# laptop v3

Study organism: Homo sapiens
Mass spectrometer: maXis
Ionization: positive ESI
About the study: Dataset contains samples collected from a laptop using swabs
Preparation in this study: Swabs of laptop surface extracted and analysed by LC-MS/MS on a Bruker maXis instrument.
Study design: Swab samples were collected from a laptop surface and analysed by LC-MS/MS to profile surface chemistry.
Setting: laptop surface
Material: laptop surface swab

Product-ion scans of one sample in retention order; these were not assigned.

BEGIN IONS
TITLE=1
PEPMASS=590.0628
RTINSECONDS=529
590.0615 100
305.1725 22
142.9418 15
347.2087 15
587.8936 14
588.4843 13
570.7284 13
548.3810 13
473.6915 12
226.9703 12
END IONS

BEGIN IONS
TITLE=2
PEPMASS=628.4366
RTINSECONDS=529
628.4324 100
347.2231 19
345.2029 16
315.1533 14
624.9368 14
610.7019 13
624.7487 12
511.3329 11
626.6778 10
192.1485 10
END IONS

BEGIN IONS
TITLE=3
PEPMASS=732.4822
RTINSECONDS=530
698.4828 100
698.9864 81
699.4824 36
729.5320 25
226.9553 20
715.4585 18
699.9911 17
732.4831 11
729.2408 11
730.5337 11
END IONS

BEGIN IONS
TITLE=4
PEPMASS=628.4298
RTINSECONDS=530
628.4336 100
226.9542 14
345.2007 14
625.4415 14
343.1946 10
347.2178 9
625.3328 8
626.9059 8
288.1622 8
300.8046 8
END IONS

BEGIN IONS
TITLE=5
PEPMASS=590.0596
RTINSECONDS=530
590.0638 100
305.1732 31
142.9394 27
587.5589 27
585.3582 14
588.4355 14
409.2971 13
587.3806 13
588.4666 12
291.0963 12
END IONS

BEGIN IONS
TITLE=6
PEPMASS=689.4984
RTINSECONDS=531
689.5063 100
686.4374 41
405.2316 36
403.2376 33
173.1514 32
347.2070 32
687.4671 32
226.9493 32
485.3553 30
517.3884 30
END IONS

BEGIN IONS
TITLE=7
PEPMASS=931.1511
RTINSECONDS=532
931.1563 100
928.6755 12
430.9128 12
927.6981 10
226.9507 10
929.6161 9
191.0971 9
906.2312 8
928.3038 8
651.8357 8
END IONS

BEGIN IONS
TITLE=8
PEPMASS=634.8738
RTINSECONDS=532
226.9512 100
430.9249 26
362.9252 22
348.2242 16
632.4937 16
632.7614 16
347.2186 15
211.0984 14
160.9785 12
294.9407 12
END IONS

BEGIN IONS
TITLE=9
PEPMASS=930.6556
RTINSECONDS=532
930.6526 100
927.6803 28
928.7031 19
226.9493 17
910.5886 14
447.9117 13
294.9449 12
401.9315 12
517.3088 12
586.4557 11
END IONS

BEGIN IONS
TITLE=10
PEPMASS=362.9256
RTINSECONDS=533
158.9648 100
226.9555 99
243.1011 42
149.0302 35
97.0099 34
274.8377 33
361.2941 31
276.1976 30
360.1913 30
264.1342 28
END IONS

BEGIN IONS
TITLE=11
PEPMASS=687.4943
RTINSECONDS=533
685.4384 100
685.4973 55
214.1547 32
684.4794 29
173.1575 25
684.9546 23
226.9535 21
420.9084 18
361.2336 17
362.9185 17
END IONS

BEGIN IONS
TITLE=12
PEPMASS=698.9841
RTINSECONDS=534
698.9869 100
226.9496 13
362.9283 3
695.4991 2
696.4940 2
158.9656 2
430.9176 1
696.4518 1
678.9450 1
311.2906 1
END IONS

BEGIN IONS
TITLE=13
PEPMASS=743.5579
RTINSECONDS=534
743.5618 100
265.9636 28
741.5278 19
739.5369 14
741.5663 13
469.9211 12
740.5255 12
401.9319 11
226.9555 10
582.5309 10
END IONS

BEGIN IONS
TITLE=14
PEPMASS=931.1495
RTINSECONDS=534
931.1469 100
928.6368 17
362.9226 17
645.4381 16
927.6362 15
927.6761 12
267.1628 11
226.9529 10
498.8956 10
647.4417 10
END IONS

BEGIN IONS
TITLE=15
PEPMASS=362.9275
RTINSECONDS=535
158.9601 100
226.9472 63
360.2553 56
173.9272 46
361.2602 44
278.2502 43
90.9745 42
267.0865 42
295.1510 42
252.1096 42
END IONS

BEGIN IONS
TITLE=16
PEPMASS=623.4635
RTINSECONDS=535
211.0930 100
623.4697 71
395.3692 30
159.1125 27
145.1013 25
212.0981 25
396.3740 20
301.2494 19
621.4701 19
158.9721 17
END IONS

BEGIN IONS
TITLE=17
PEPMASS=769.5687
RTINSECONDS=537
226.9502 100
129.9860 50
430.9127 44
767.5939 37
767.4803 35
362.9265 32
745.8325 29
265.9623 29
744.5243 27
767.8342 24
END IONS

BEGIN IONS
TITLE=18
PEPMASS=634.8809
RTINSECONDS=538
226.9518 100
430.9074 40
158.9625 36
362.9276 30
632.4780 24
631.4502 24
211.0922 16
294.9343 14
631.4839 14
593.4497 14
END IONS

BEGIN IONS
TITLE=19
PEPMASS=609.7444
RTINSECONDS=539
609.7455 100
607.4836 34
226.9493 25
158.9654 25
607.5306 24
265.9609 21
325.2049 19
577.8667 19
528.1971 18
605.1564 18
END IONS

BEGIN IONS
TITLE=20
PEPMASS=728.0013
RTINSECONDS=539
728.0088 100
726.4998 35
226.9567 24
725.8497 24
685.4380 22
262.2509 21
725.5128 17
724.8379 15
725.1577 14
724.5800 14
END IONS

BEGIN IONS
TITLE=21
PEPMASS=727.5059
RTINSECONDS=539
727.5023 100
725.4937 27
725.1697 24
685.4418 17
686.4387 14
702.7958 12
725.5691 12
723.5759 10
661.4985 9
702.1273 9
END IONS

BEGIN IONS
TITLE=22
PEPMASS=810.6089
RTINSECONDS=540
810.6042 100
226.9528 45
265.9628 43
807.5546 37
529.3210 20
806.5492 19
129.9847 18
266.9728 18
527.2886 16
338.1078 16
END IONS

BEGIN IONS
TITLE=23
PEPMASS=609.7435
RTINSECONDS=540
609.7428 100
607.4800 27
607.4477 20
523.3370 17
606.4918 13
607.5248 12
336.9204 11
479.3175 10
165.1658 9
267.1483 9
END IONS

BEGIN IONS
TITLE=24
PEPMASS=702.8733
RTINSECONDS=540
226.9516 100
700.5353 44
430.9146 40
699.5409 39
699.5063 30
265.9604 23
362.9250 22
698.4810 18
698.9858 17
699.9962 15
END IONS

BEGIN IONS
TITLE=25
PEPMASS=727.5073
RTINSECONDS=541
727.5071 100
725.1679 10
725.5012 7
686.4468 6
362.9245 6
705.7873 6
685.4337 5
724.8309 5
724.1526 4
216.9307 4
END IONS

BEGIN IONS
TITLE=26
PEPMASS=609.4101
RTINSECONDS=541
609.4119 100
226.9512 17
607.4904 16
607.4192 15
265.9622 14
401.9590 9
607.0229 8
606.3617 8
605.4611 8
338.1154 7
END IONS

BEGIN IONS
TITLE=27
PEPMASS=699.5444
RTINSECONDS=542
226.9511 100
158.9624 69
485.3536 31
389.2253 20
418.2584 19
168.8459 19
682.9561 19
158.9916 18
400.2639 18
531.4984 18
END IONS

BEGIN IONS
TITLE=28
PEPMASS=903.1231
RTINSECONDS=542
903.1226 100
226.9516 53
430.9102 47
362.9261 44
294.9298 38
498.9050 33
560.5258 32
634.8831 29
857.2305 28
900.7251 25
END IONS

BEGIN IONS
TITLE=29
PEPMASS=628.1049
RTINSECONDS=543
628.0975 100
609.4069 17
625.4373 11
610.0840 9
624.6381 8
347.2171 8
625.4898 8
370.2443 8
624.7736 8
369.2380 8
END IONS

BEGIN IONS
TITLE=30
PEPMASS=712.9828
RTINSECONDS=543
712.9835 100
226.9525 49
265.9679 37
687.8026 33
304.9740 28
689.4777 25
687.4643 24
710.4811 21
694.9974 19
659.8981 19
END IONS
